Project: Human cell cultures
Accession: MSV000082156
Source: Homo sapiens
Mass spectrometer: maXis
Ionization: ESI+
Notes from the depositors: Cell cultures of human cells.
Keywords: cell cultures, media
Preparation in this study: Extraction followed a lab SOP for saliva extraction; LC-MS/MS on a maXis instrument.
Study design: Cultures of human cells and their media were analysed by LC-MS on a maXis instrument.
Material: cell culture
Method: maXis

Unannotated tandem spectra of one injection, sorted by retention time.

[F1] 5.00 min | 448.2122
strong (>30%): 147.085 403.148 448.208
medium (5-30%): 174.949 223.146 259.874 283.051 297.134 325.349 357.749 359.150 394.765 404.144 446.197

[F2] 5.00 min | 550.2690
strong (>30%): 155.074 173.084 217.107 433.206
medium (5-30%): 208.097 218.111 345.150 378.795 424.211 480.717 528.114 528.986 529.497 536.988

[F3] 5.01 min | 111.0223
strong (>30%): 79.018 88.010 91.017 97.014 99.015 100.013 100.965
medium (5-30%): 106.010

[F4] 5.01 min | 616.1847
strong (>30%): 498.152 557.163
medium (5-30%): 115.961 232.822 289.827 349.806 361.806 452.074 482.116 493.824 497.149 499.141 558.166 614.172

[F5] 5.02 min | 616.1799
strong (>30%): 557.160 616.175
medium (5-30%): 118.083 217.106 444.198 466.220 495.138 497.154 498.147 499.155 558.166 559.166 614.163
weak (<5%): 301.172

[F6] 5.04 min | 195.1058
strong (>30%): 95.044 96.054 123.068 137.134 139.047 151.933 156.986 167.075 167.143 168.068 172.972 177.054

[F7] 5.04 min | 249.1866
strong (>30%): 249.186
medium (5-30%): 99.085 169.015 194.940

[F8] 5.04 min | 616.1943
strong (>30%): 144.990 186.029 483.213 497.136 498.148 537.136 557.163 558.181 567.755 614.162
medium (5-30%): 309.382 441.839 470.707 597.077

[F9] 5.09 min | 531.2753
strong (>30%): 119.089 415.208
medium (5-30%): 118.084 133.063 145.059 168.987 212.857 245.115 265.180 368.047 392.257 411.189 479.261 510.254

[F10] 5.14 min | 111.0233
strong (>30%): 83.050 83.995 88.005 92.003 100.012 109.020 111.021
medium (5-30%): 98.007 106.016

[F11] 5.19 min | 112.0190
strong (>30%): 89.005 97.013 98.009 100.013 101.009
medium (5-30%): 105.867 106.010

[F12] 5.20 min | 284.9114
strong (>30%): 244.890 261.895
medium (5-30%): 187.871 197.107 202.868 238.881 259.902 260.901 265.150 269.158 270.979 279.911

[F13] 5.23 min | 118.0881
strong (>30%): 99.342 118.088

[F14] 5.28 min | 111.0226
strong (>30%): 79.999 88.004 91.007 97.008 100.012 106.017 111.021

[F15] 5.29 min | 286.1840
strong (>30%): 169.164 229.053 233.860 233.898 241.119 261.889 263.888 264.890 265.884 281.901
medium (5-30%): 174.870 183.108 232.092 263.862

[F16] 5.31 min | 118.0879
strong (>30%): 118.088
medium (5-30%): 97.011 112.980

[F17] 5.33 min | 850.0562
strong (>30%): 141.126 403.246 807.992 808.999 831.317 839.503 850.049
medium (5-30%): 304.187 425.207 439.233 568.279 629.775 739.052 841.341

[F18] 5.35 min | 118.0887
strong (>30%): 118.088
medium (5-30%): 94.945

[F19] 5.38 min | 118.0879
strong (>30%): 118.084
medium (5-30%): 99.040

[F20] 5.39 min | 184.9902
strong (>30%): 143.968 161.971
medium (5-30%): 99.970 100.967 114.954 114.965 119.976 125.947 139.976 143.086 156.995 163.962 171.983 178.993

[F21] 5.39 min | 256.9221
strong (>30%): 233.902
medium (5-30%): 117.969 196.137 196.169 215.907 225.899 232.906 235.897 238.207 239.188 242.929 250.924 251.926 252.903

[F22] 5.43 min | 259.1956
strong (>30%): 129.055 147.066
medium (5-30%): 101.061 101.103 104.113 111.042 113.132 130.060 212.861 231.037 235.871 235.900 241.175 253.900

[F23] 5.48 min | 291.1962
strong (>30%): 133.936 145.050 146.050 203.005 233.157 247.164 249.186 251.904

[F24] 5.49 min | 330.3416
strong (>30%): 99.030 117.089 172.962 173.857 201.928 232.939 233.133 247.845 290.180 309.836 312.334 313.327 328.275
medium (5-30%): 285.848

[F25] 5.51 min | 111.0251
strong (>30%): 85.952 88.004 98.008 109.013

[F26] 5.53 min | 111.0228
strong (>30%): 87.997 97.995 100.015 106.013 107.000 109.014 111.020
medium (5-30%): 96.996 100.875

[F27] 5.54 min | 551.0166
strong (>30%): 95.015 384.723 431.749 482.013 523.766 527.995 531.041 536.992 539.494 539.519
medium (5-30%): 347.867 401.739 480.945 508.671

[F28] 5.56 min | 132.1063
strong (>30%): 86.093 100.012 111.020 112.016 116.973 117.967

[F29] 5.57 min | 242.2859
strong (>30%): 123.119 127.038 159.987 227.200
medium (5-30%): 189.161 202.895

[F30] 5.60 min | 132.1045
strong (>30%): 86.097 87.101 132.102
medium (5-30%): 115.965 120.020

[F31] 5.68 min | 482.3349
strong (>30%): 184.064 191.959 299.259 303.818 343.226 400.405 400.800 462.043 473.955
medium (5-30%): 104.108 308.036 321.806 392.039 399.104

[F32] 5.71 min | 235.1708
strong (>30%): 101.062 115.966 118.004 176.970 193.022 231.938
medium (5-30%): 96.087 180.113 212.035

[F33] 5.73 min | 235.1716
strong (>30%): 172.981 179.110 180.103 192.940 194.943 206.935 212.987
medium (5-30%): 215.925 216.924

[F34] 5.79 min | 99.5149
strong (>30%): 88.004 90.507 99.513

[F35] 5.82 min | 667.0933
strong (>30%): 622.027
medium (5-30%): 185.088 297.850 385.118 386.838 412.701 504.672 540.848 549.501 578.568 617.366 618.239 623.019 642.010

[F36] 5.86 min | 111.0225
strong (>30%): 77.999 79.003 88.028 91.013 91.026 97.010 98.980 100.017 109.019
medium (5-30%): 88.101 99.116

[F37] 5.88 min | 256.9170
strong (>30%): 135.116 212.879 233.899
medium (5-30%): 115.963 117.965 135.975 188.982 194.868 230.895 234.918 237.212 251.914 252.896 252.948

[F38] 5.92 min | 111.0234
strong (>30%): 97.011 109.138
medium (5-30%): 91.009

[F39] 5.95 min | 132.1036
strong (>30%): 86.096 132.100
medium (5-30%): 94.890 110.020 111.023 113.967
weak (<5%): 119.962

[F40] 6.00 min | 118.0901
strong (>30%): 118.086
medium (5-30%): 117.956
weak (<5%): 118.583

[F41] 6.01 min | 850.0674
strong (>30%): 675.977 808.008 809.020
medium (5-30%): 126.052 184.082 243.955 350.192 377.189 471.956 473.003 486.839 512.623 647.744 808.979

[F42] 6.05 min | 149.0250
strong (>30%): 149.024
medium (5-30%): 121.025

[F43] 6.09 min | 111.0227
strong (>30%): 87.007 88.003 88.023 89.002 97.009 98.005 98.961 99.013 100.015 109.016
medium (5-30%): 97.040 98.873 106.130

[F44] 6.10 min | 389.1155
strong (>30%): 223.064 225.048 281.050 299.057
medium (5-30%): 184.078 221.100 223.859 227.038 285.033 297.078 303.905 306.080 342.137 348.999

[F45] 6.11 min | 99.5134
strong (>30%): 89.006 91.012 97.006

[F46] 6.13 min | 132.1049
strong (>30%): 86.106 132.105
medium (5-30%): 100.018 101.022 109.079 109.878 111.021 112.014 115.954 118.958 124.968 128.963
weak (<5%): 100.859 126.951

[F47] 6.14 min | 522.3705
strong (>30%): 184.075
medium (5-30%): 104.107 105.112 181.029 185.077 260.118 339.301 379.760 413.231 435.899 447.656 504.311 505.004 505.371

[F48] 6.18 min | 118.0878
strong (>30%): 118.087
medium (5-30%): 116.974 117.957

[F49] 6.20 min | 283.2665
strong (>30%): 153.132 183.208 191.180 226.008 236.868 259.894 265.150 265.257 279.897
medium (5-30%): 207.205 234.933 240.882 243.898 261.894

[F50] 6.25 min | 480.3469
strong (>30%): 104.107 131.973 177.067 184.070 480.341
medium (5-30%): 190.995 197.084 291.092 313.203 375.739 380.196 410.795 415.740

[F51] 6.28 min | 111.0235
strong (>30%): 88.029 97.012 99.014 100.013 101.012
medium (5-30%): 79.019 84.935 88.001 100.042 100.098 103.949 107.008
weak (<5%): 102.016

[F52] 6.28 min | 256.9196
strong (>30%): 215.878 233.899 251.905
medium (5-30%): 109.101 140.989 174.138 175.116 187.864 193.160 233.944 235.893

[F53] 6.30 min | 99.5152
strong (>30%): 88.008 89.507 90.508 97.030 99.515
medium (5-30%): 98.003

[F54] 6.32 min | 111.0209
strong (>30%): 79.024 88.005 89.004 91.011 97.028 100.011 106.017 109.022
medium (5-30%): 108.935 111.020

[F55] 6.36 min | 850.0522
strong (>30%): 676.013 808.024 809.047 815.478 846.649
medium (5-30%): 194.951 235.888 414.915 526.294 529.193 610.105 619.060 753.404 850.055

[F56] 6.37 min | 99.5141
strong (>30%): 88.011 97.995 98.012
medium (5-30%): 89.007

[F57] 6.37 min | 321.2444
strong (>30%): 148.943 303.230 319.225

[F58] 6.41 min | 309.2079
strong (>30%): 309.206
medium (5-30%): 106.059 111.040 133.083 217.002 221.152 221.899 262.196 263.002 271.190 293.286 300.130 307.212 307.249

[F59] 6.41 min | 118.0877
strong (>30%): 118.087
medium (5-30%): 118.427

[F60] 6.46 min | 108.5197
strong (>30%): 79.022 98.017 99.513
medium (5-30%): 99.500 99.666 100.512 108.518

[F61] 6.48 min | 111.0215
strong (>30%): 99.514 108.518 109.519
medium (5-30%): 90.512 95.759 97.009 98.511 101.258 109.021
weak (<5%): 99.550

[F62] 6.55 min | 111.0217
strong (>30%): 79.998 88.006 89.004 91.004 92.003 97.012 98.003 99.019 100.012 109.020
medium (5-30%): 98.071 99.950 106.019 107.019

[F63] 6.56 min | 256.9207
strong (>30%): 77.005 125.130 215.892 233.898 251.915
medium (5-30%): 84.958 115.971 170.080 183.905 192.868 234.894 235.898 252.922 253.907

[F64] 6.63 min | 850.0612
strong (>30%): 184.078 808.002 839.121
medium (5-30%): 185.072 274.083 307.126 319.931 436.178 478.341 675.987 750.491 808.991 827.752 850.056

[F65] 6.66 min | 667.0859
strong (>30%): 148.052 461.660 622.015
medium (5-30%): 286.927 376.877 379.139 447.793 464.383 481.284 494.125 540.060 606.629 623.039 623.993

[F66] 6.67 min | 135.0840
strong (>30%): 107.050 135.082
medium (5-30%): 91.055 98.962 115.960 117.959
weak (<5%): 129.944

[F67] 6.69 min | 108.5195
strong (>30%): 87.003 88.005 97.009 98.015 100.960
medium (5-30%): 93.121

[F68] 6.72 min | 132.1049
strong (>30%): 99.513 132.102

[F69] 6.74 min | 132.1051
strong (>30%): 86.095 108.515
medium (5-30%): 91.008 98.342 98.394 99.507

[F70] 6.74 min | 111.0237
strong (>30%): 87.005 88.008 97.014 100.015 106.021
medium (5-30%): 83.941 98.959 100.958 109.020

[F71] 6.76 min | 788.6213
strong (>30%): 184.070
medium (5-30%): 185.073 786.572
weak (<5%): 167.046 183.970 185.045 186.070 189.022 338.765 481.202 533.979 656.378 784.529 786.649

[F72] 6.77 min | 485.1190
strong (>30%): 113.098 156.024 186.085 223.058 224.065 312.876 313.284 315.829 344.169 358.189 402.080 419.881 425.061 441.743

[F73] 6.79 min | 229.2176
strong (>30%): 163.963 229.218
medium (5-30%): 99.009 117.090 134.942 142.999 186.975 209.187 211.095
weak (<5%): 204.967

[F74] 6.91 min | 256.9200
strong (>30%): 115.966 233.899 251.904
medium (5-30%): 77.007 95.087 145.104 177.122 195.098 197.942 220.887 240.052 252.916 253.905 256.922

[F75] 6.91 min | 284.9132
strong (>30%): 261.893
medium (5-30%): 133.903 141.129 202.865 216.883 238.877 243.024 259.904 260.893 263.885 266.216 279.902 281.905
weak (<5%): 279.932

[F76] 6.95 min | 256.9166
strong (>30%): 95.083 133.066 215.893 233.899 251.912
medium (5-30%): 98.100 115.966 118.963 166.015 192.879 194.876 197.125 233.999 252.902

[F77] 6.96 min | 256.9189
strong (>30%): 233.899 235.891
medium (5-30%): 102.092 133.977 148.963 212.875 228.900 231.949 234.891 241.074 244.893 251.907 252.908 255.235

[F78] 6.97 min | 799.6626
strong (>30%): 184.073
medium (5-30%): 185.078 281.007 796.566 797.630 799.674
weak (<5%): 184.019 398.179 453.693 539.212 589.666 636.624 754.666 768.958

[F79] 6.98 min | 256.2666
strong (>30%): 256.265
medium (5-30%): 115.072 115.964 233.908 237.222 251.909
weak (<5%): 111.078 156.890 192.886 213.917 214.961 232.046 242.902 253.301

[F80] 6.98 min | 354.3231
strong (>30%): 217.887 295.286 331.302
medium (5-30%): 95.087 101.059 113.076 133.924 229.062 237.137 305.242 313.285 314.311 332.302 333.324

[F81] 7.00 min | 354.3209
strong (>30%): 331.305
medium (5-30%): 89.044 98.104 117.073 139.114 257.225 313.252 313.301 332.304 333.305 333.828 338.335 350.352 352.316

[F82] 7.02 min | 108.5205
strong (>30%): 79.018 98.014
medium (5-30%): 100.011
weak (<5%): 99.916

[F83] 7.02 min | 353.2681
strong (>30%): 331.299 349.314
medium (5-30%): 99.063 113.073 117.076 166.996 191.003 201.979 271.240 307.861 309.128 309.813 313.305 332.297

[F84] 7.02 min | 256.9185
strong (>30%): 88.080 148.970 166.982 191.995 210.928 215.891 233.896 251.914
medium (5-30%): 115.969 139.986 179.109 233.990 235.892 252.906

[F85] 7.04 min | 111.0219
strong (>30%): 83.998 89.092 97.009 98.009 98.964 99.029 101.012 101.952 111.024
medium (5-30%): 88.999 102.047 108.134

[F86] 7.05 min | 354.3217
strong (>30%): 99.064 271.249 313.295 331.303 354.318
medium (5-30%): 147.089 163.113 245.241 292.793 310.758 321.899 333.827 338.350 350.318

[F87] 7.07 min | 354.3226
strong (>30%): 128.057 169.140 313.296 331.307 332.323 354.318
medium (5-30%): 141.115 191.889 280.888 293.260 295.277 314.316 338.335 338.359

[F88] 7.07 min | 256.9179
strong (>30%): 85.100 115.961 133.981 172.856 233.900 234.895 235.893 248.779 251.922 253.913 255.232
medium (5-30%): 116.974 215.888 248.898

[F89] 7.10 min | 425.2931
strong (>30%): 425.288
medium (5-30%): 169.053 179.146 241.040 265.070 285.886 319.194 335.145 345.984 350.969 368.275 369.348 374.928 418.108

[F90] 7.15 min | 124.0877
strong (>30%): 124.086
medium (5-30%): 124.037 124.207
weak (<5%): 124.462

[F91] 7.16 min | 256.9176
strong (>30%): 233.897 251.906
medium (5-30%): 97.098 135.119 143.080 184.010 215.891 230.963 240.936 251.882
weak (<5%): 192.150
